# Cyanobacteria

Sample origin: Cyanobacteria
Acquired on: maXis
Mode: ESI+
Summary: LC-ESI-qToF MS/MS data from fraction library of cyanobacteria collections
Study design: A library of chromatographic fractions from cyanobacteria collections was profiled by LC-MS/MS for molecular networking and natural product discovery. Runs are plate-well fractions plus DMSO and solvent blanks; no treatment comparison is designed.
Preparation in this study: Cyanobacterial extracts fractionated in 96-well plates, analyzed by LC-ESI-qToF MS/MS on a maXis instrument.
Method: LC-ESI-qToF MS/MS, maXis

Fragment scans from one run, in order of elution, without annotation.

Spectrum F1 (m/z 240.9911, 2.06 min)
strong (>30%): 162.972
medium (5-30%): 180.987 240.989 174.066 163.004 197.970 134.986 182.976 163.969 179.973 237.965 239.150 163.045
weak (<5%): 181.990

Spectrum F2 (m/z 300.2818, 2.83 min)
strong (>30%): 171.123 140.139 220.933 240.990 281.215 124.007 197.013 187.104 172.094 224.096 258.226 263.741 298.277 222.030 144.045 162.972 212.982 259.054 213.077 222.977 263.059 283.151 285.070 277.046 161.053 162.057 207.066 219.148 219.016 279.982 223.947 285.177 249.019 262.188 264.238 209.147

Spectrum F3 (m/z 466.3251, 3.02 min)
strong (>30%): 412.284 430.294 448.303
medium (5-30%): 413.288 431.298 338.249 213.160 337.252 319.240 227.139 320.239 187.115 387.115 175.146 145.100 228.144 201.168 414.290 197.132 159.117 399.843 432.308 449.310 134.035 231.110 389.187 225.166 243.185
weak (<5%): 292.813 187.146 303.126 339.267 123.115 158.080 251.175 211.147

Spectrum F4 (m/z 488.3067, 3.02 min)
strong (>30%): 413.270 470.285 452.269 105.067 223.075 282.137 391.160 229.093 247.164 470.246 183.062 346.029 428.104 404.949 408.204 153.092 235.045 255.219 142.154 298.191 421.246 433.159 199.159 467.239 174.010 475.179 303.116 393.166 265.122 343.365 361.196 391.211 125.093 185.017 409.294 420.238

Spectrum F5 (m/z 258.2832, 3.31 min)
strong (>30%): 181.122
medium (5-30%): 182.122 178.947 163.111 134.953 240.276 183.127 190.026 212.998 136.119 180.135 153.119 240.076 171.114 180.955 135.117 161.056 179.961 107.085 201.085 182.949 197.053 225.965 248.100 197.979 221.145 229.015
weak (<5%): 139.070 189.930 237.093 121.101 256.200 119.081 220.075 248.028 102.925

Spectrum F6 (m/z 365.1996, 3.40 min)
strong (>30%): 207.099 319.150
medium (5-30%): 261.144 205.081 331.186 363.206 195.101 332.191 320.158 208.103
weak (<5%): 141.049 286.308 286.113 189.124 233.098 289.138 301.142 363.156 321.158 285.218 302.137 85.897 190.127 181.088 289.933 192.865 196.076 264.138 267.103 288.069 167.072 279.134 317.209 118.038 140.130 157.100

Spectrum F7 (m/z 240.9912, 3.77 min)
strong (>30%): 162.973
medium (5-30%): 180.982 163.074 239.159 164.967 182.984 118.925 151.114 195.140 202.071 121.097 203.102 196.921 221.174 177.016 200.005 211.023 151.053 209.056 224.177 239.125

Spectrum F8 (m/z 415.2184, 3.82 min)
strong (>30%): 119.084
medium (5-30%): 135.081 415.213 413.200 83.022 295.151 239.127 378.902 332.137 235.118 214.988 329.032 330.181 334.255 105.071 117.072 120.089 373.171 157.065 169.014 178.099 219.049 339.093 385.208 99.947 213.162 293.148 133.102 285.904 367.142 413.272 239.093 355.227 244.135 255.097 388.751

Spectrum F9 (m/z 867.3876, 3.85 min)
strong (>30%): 453.168 454.171
medium (5-30%): 438.199 455.169 298.061 790.392 708.204 822.075 456.174 456.270 717.029 444.201 366.862 437.201 805.989 295.117 453.229 469.181 556.206 417.013 466.108 864.464 221.006 393.273 427.960 451.309 708.389
weak (<5%): 600.092

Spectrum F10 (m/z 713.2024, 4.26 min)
strong (>30%): 399.074 400.080
medium (5-30%): 337.104 417.086 371.078 401.083 338.101 418.096 267.053 149.060 399.212 389.089 402.074 309.057 137.057 353.070 383.172 385.095 517.089 285.061 455.013
weak (<5%): 126.952 372.081 554.594 265.969 286.157 552.613 160.989 243.169 403.067 638.333 465.551 554.654 556.146 233.124 390.099

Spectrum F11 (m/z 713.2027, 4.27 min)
strong (>30%): 399.075 400.075
medium (5-30%): 337.105 417.082 249.047 372.081 160.987 251.021 267.051 371.086 398.070 261.139 338.110 401.003 211.993 178.998 402.874 709.428 330.926 402.197 335.092 401.088 555.244
weak (<5%): 397.079 620.290 651.209 195.032 253.021 327.057 359.976 231.083 324.693 290.068 327.986 329.169 127.102

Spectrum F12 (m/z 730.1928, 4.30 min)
strong (>30%): 416.065 434.077 417.069
medium (5-30%): 418.080 457.095 337.102 417.229 329.180 149.061 475.104 333.117 415.050 208.944 483.026 180.005 310.044 389.057 432.033 239.004 448.140 415.978 436.076 163.004 420.051 562.363 150.061 287.050 415.203 451.035 527.034 178.997 347.174 401.318 419.081 491.218 574.658

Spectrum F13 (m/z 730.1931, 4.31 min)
strong (>30%): 416.063 434.074
medium (5-30%): 417.068 337.104 435.074 149.058 417.216 309.043 219.025 337.139 730.183 418.071 254.034 353.066 233.118 414.069 160.989 412.895 291.022 295.032 416.291 525.295 431.075 415.203 651.276 338.105 345.064 179.003 354.069 186.009 282.906 312.039 465.019 554.987 649.530 354.118

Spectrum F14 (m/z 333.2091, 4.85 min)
strong (>30%): 246.158
medium (5-30%): 331.187 247.160 287.164 151.075 248.165 278.144 207.099 250.045 205.121 231.119 313.174 165.085 139.037 187.148 191.097 257.191 263.163 217.084 258.188 272.165 246.011 192.111 275.201 305.244 164.943 166.094 193.991 266.060 153.021 211.061 206.127 215.122 257.980 258.284 213.168

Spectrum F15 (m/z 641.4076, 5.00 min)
strong (>30%): 333.203 207.100
medium (5-30%): 315.192 331.184 334.207 206.127 355.186 287.162 335.213 351.115 349.170 337.178 351.213 332.193 208.090 118.000 208.134 348.147 197.031 210.123 230.080 235.070 358.159
weak (<5%): 159.067 265.116 259.171 357.148 371.164 154.979 223.064 291.205 297.162 359.229 371.133 457.045 573.252

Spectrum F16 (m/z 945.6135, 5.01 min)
strong (>30%): 331.154 349.170
medium (5-30%): 291.128 332.158 251.094 229.073 211.065 253.113 367.180 636.389 639.374 501.257 659.359 222.058 433.221 311.156 446.003 775.436 635.385 199.067 325.878 519.285 228.107 295.121 599.363 665.393 214.070 251.053 208.099 292.129 434.212 543.267 523.303 223.059 259.094 275.152

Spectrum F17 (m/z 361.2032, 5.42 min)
strong (>30%): 163.074
medium (5-30%): 359.218 164.076 105.031 175.076 319.079 281.194 141.946 168.077 323.866 343.945 165.079 359.183 167.832 160.993 247.165 277.014 145.065 306.139 331.677 282.901 185.088 296.182 126.142 159.090 253.170 284.148 320.180 334.944 241.126 178.992 338.186 181.110 191.010 295.221

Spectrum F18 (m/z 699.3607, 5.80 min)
strong (>30%): 365.136 163.075 343.156
medium (5-30%): 366.138 357.197 229.079 339.188 405.086 360.185 243.088 361.233 479.226 78.108 193.095 344.157 365.198 224.082 358.246 295.227 382.716 121.064 623.044 164.077 305.126 105.036 367.143 237.023 259.171 225.185 348.061 194.963 215.140 345.172 394.972 262.995 346.989

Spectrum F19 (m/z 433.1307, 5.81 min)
strong (>30%): 365.137
medium (5-30%): 335.222 413.302 366.132 90.921 298.228 431.314 189.168 384.185 243.099 313.283 349.161 247.164 169.022 133.099 156.034 256.213 157.100 195.106 243.191 251.185 105.071 155.086 285.181 147.092 295.086 355.260 105.036 159.115 213.124 414.331 151.148 269.043 325.256 163.070 174.132

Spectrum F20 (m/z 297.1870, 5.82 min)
strong (>30%): 277.216 171.101 151.113 295.226 278.219
medium (5-30%): 259.208 149.133 122.104 150.137 139.111 165.126 175.118 179.000 147.116 134.102 137.096 167.147 160.988 241.203 211.061 217.197 107.085 109.101 109.070 269.114 111.085 186.139 295.170 155.064 166.080 179.131 173.127 235.131 199.140 201.164 213.165

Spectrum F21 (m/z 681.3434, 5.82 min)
strong (>30%): 365.135 366.139
medium (5-30%): 211.065 321.178 553.209 339.183 367.138 679.464 160.992 399.107 367.263 205.044 480.021 337.102 663.326 107.084 635.350 514.216 179.016 136.976 318.121 357.174 565.852 679.293 355.253 249.149 319.201 336.227 421.215 555.215
weak (<5%): 255.083 198.152 201.020 544.832 105.032 338.110

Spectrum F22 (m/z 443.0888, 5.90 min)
strong (>30%): 365.135
medium (5-30%): 366.138 163.073 441.267
weak (<5%): 194.979 401.242 367.140 204.973 257.048 145.004 193.116 365.244 375.219 105.032 221.109 141.015 311.184 323.224 234.923 95.087 311.060 299.806 379.197 61.071 125.842 285.151 383.390 119.086 170.934 343.159 357.163 377.683 246.107 311.099 407.131 321.049

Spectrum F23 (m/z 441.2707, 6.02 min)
strong (>30%): 365.135
medium (5-30%): 366.139 379.185 392.717 397.202 198.999 227.113 423.730 285.989 416.205 214.918 257.106 300.106 285.161 369.203 291.222 235.005 303.061 199.069 362.340 398.226 340.077
weak (<5%): 220.941 252.009 439.242 244.101 358.230 375.185 293.165 192.940 203.063 257.198 351.184 213.040 288.920 392.169

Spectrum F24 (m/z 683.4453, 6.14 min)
strong (>30%): 365.132 361.229 633.585 226.954 357.165 419.235 455.178 346.207 415.251 200.118 335.127 350.885 371.153 519.127 354.185 681.388 265.136 347.916 398.997 644.760 657.655 377.115 293.175 635.003 656.930 184.041 288.146 334.976 468.328 493.244 575.173 680.412

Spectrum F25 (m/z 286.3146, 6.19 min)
strong (>30%): 284.296 169.128 114.069 201.175 129.037 196.910 202.082 257.169 277.076 113.060 216.060 173.096 244.095 113.966 159.987 155.108 257.102 267.113 245.153 159.112 209.085 215.201

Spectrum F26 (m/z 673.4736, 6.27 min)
strong (>30%): 359.215 337.234
medium (5-30%): 360.217 341.204 257.106 361.231 338.230 191.069 361.004 387.253 268.122 280.159 362.230 173.093 118.999 186.813 353.200 357.172 234.121 358.780 399.219 135.042 360.323 387.308 216.142 245.047 305.073 77.007 516.161 520.270 560.320 213.043 339.181 366.191 216.107 291.191

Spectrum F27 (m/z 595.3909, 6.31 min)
strong (>30%): 159.117 593.471 315.196 319.224 509.270 168.094 245.137 341.329 438.248 122.073 134.972 280.065 304.195 492.740 210.084 275.211 435.299 162.014 283.192 298.240 324.083 199.095 265.074 321.209 464.704 492.215 501.990 347.178 592.424 355.196 390.137 575.479 279.177 336.263 375.235 587.939

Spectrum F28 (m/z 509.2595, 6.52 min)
strong (>30%): 507.329
medium (5-30%): 231.063 353.174 158.032 193.092 175.073 312.297 197.116 460.420 167.043 119.083 289.137 469.026 102.067 229.072 159.031 419.712 133.062 171.070 209.180 359.221 471.313 506.369 195.068 209.056 244.104 469.802 507.274 259.238 287.140 362.173 371.217 183.938 244.231 347.214 382.206

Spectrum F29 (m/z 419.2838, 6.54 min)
strong (>30%): 319.222 337.234 338.240 207.098 359.211 208.103 417.254 341.206 339.240 279.051
medium (5-30%): 379.204 403.176 417.215 372.232 317.205 335.182 163.073 217.082 292.164 283.161 320.228 359.177 377.198 241.155 403.358 353.193 211.063 340.236 215.102 342.208 371.205 417.158 320.012 149.095 323.256 138.065

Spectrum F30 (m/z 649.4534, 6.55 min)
strong (>30%): 337.233 207.097 649.447
medium (5-30%): 338.242 208.099 353.206 335.182 339.302 212.080 255.118 607.268 169.019 331.227 377.226 400.704 148.120 314.214 68.073 352.774 537.345 296.082 171.961 333.138 337.094 361.238 208.875 307.156 306.176 307.198 360.214 307.222 319.226 477.147 522.379 223.129 311.215

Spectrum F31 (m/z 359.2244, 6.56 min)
strong (>30%): 359.220 229.078
medium (5-30%): 217.078 342.201 357.197 341.205 152.104 245.029 322.145 165.125 170.155 221.130 278.243 210.073 197.139 230.080 341.359 170.074 177.091 178.133 189.922 262.192 353.193 110.972 192.136 328.203 169.100 334.310 335.216 161.129 180.171 207.067 335.162 135.079 175.991 214.003

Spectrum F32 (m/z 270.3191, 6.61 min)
strong (>30%): 229.115 197.031 103.059 158.959 143.990 241.057 251.231 121.101 201.065 202.023 263.114 180.992 202.893 211.987 242.118 143.084 147.943 188.976 90.974 175.147

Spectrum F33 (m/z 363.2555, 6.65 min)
strong (>30%): 286.307 248.207 182.075 361.236 226.952 194.122 193.083 284.879 361.174 287.315 251.081 254.851 215.175 279.034 145.093 208.972 259.171 345.315 139.033 159.077 231.143 262.901 156.138 295.148 224.207 242.208 280.868 309.147

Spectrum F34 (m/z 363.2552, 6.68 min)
strong (>30%): 361.233 286.307 226.954 185.106 338.903 204.939 201.156 256.914 273.194 361.204 247.236 281.136 287.336
medium (5-30%): 167.087 181.099 279.187 293.257 317.209 164.081 240.079 301.255 315.125 263.156 288.136 303.255 245.187 199.016 287.311 233.148 306.281 319.226 223.111 349.269 351.389 259.206 303.141

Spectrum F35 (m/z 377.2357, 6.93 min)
strong (>30%): 377.230
medium (5-30%): 279.155 375.212 199.171 121.070 150.066 247.108 128.159 236.139 375.253 239.087 289.121 231.065 240.196 309.207 310.210
weak (<5%): 249.143 264.074 223.127 289.192 340.245 358.098

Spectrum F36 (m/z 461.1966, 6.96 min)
strong (>30%): 356.117 357.119
medium (5-30%): 358.114 201.091 186.949 428.219 121.103 327.266 97.065 398.040 402.291 227.173 359.115 369.161 155.086 181.123 291.956 323.209 422.351 305.039 400.171 235.039 327.929 356.188 317.131 331.151 395.914 401.294 201.156 235.060 95.081 221.021 159.117 251.072 325.088 339.135

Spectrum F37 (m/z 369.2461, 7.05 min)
strong (>30%): 245.109 367.201 367.247 347.204 353.204 367.290 168.082 327.068 215.061 354.222 366.147 191.067 216.921 263.159 285.124 156.131 205.084 317.280 123.118 189.160 243.095 202.136 288.322 303.140 313.185 335.110 211.107 249.189 301.134 367.136 335.329 352.968 257.949 325.834 332.267 197.111

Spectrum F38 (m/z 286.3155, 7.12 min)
strong (>30%): 284.335 242.093 119.086
medium (5-30%): 145.105 146.157 176.133 181.075 234.200 142.159 177.046 230.125 269.042 147.116

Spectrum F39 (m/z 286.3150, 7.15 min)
strong (>30%): 284.330 220.942 284.295 183.070 209.122 215.204 220.181 129.066 178.154 284.239 135.118 191.067 106.073 229.069 267.074
medium (5-30%): 127.147

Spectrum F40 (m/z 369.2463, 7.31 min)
strong (>30%): 369.241
medium (5-30%): 139.036 367.281 367.219
weak (<5%): 349.278 252.926 265.155 171.111 291.212 101.012 275.987 285.205 131.086 259.171 311.141 317.166 125.020 155.111 267.210 334.215 257.185 135.116 179.098 220.936 294.703 328.205 139.914 279.117 325.206 288.917 366.306 301.210 329.245 335.220 173.012 195.107
